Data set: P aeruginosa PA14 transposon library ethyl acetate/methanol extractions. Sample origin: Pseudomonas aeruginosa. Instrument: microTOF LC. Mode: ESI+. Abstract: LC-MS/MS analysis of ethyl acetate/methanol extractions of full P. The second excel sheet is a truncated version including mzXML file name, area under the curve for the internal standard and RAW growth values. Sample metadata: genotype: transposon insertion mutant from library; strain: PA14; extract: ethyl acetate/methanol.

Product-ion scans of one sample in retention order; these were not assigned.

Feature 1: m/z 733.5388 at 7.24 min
strong (>30%): 731.406 729.789 558.818 510.401 505.330 424.668 393.321 337.287 326.224 314.225 312.307 311.298 281.252 276.160 260.897 185.076 158.135 123.117

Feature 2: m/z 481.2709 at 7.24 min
strong (>30%): 481.275
medium (5-30%): 479.429 466.461 441.311 309.183 302.173 248.889 103.047 102.059
weak (<5%): 442.291 341.244 340.350 300.248 146.017 82.941

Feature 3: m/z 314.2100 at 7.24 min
strong (>30%): 312.356 312.193 254.827 189.077 176.072 175.061 146.063
medium (5-30%): 298.227 297.142 284.307 222.127 216.098 202.087 198.132 196.083 188.070 161.050 79.058

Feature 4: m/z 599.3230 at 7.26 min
strong (>30%): 260.167
medium (5-30%): 597.359 596.634 506.277 466.227 338.096 309.878 287.202 286.180 284.185 261.170 259.057 229.232 199.237 159.066
weak (<5%): 596.339 527.359 353.120

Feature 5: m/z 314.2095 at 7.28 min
strong (>30%): 228.104 202.090 188.069 186.052 176.058 175.064 159.058 146.065 130.065
medium (5-30%): 312.353 312.228 240.129 235.098 204.098 200.111 189.074 187.067 170.087

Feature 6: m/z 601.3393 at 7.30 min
strong (>30%): 601.347
medium (5-30%): 599.333
weak (<5%): 598.419 597.696 586.143 543.343 521.183 449.260 447.263 403.295 395.173 351.193 347.167 289.206 288.199 261.173 260.167 176.074

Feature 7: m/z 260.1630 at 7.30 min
strong (>30%): 175.062
medium (5-30%): 201.079 189.078 188.067 187.066 186.055 185.092 176.068 161.049 159.065 148.075 147.070 146.059 144.082 131.055 130.064 121.081 118.070

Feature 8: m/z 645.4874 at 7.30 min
strong (>30%): 645.496 602.350 601.346
medium (5-30%): 643.362 603.351
weak (<5%): 604.346 260.170

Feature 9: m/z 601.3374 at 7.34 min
strong (>30%): 601.341 599.326
medium (5-30%): 598.893 598.395 537.267 505.283 490.281 367.234 366.160 314.199 288.209 284.176 235.063 219.162 162.053 142.107 124.044 121.101

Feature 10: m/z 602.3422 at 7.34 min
strong (>30%): 602.339 600.340 599.548 599.329 260.171 214.974
medium (5-30%): 598.910 545.781 505.279 501.337 445.457 341.312 308.050 293.132 261.166 172.112 124.086 113.108

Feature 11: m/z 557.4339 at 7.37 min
strong (>30%): 557.441 288.196
medium (5-30%): 555.327 554.859 524.390 438.197 421.350 345.104 316.249 307.112 302.167 274.148 270.191 263.155 260.162 235.214 198.086 123.109

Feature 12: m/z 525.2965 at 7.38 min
strong (>30%): 525.299
medium (5-30%): 523.604 523.495 523.278 522.594 495.263 487.393 471.372 293.220 288.221 282.278 271.177 270.187 260.165 212.096 187.075 165.160 73.067
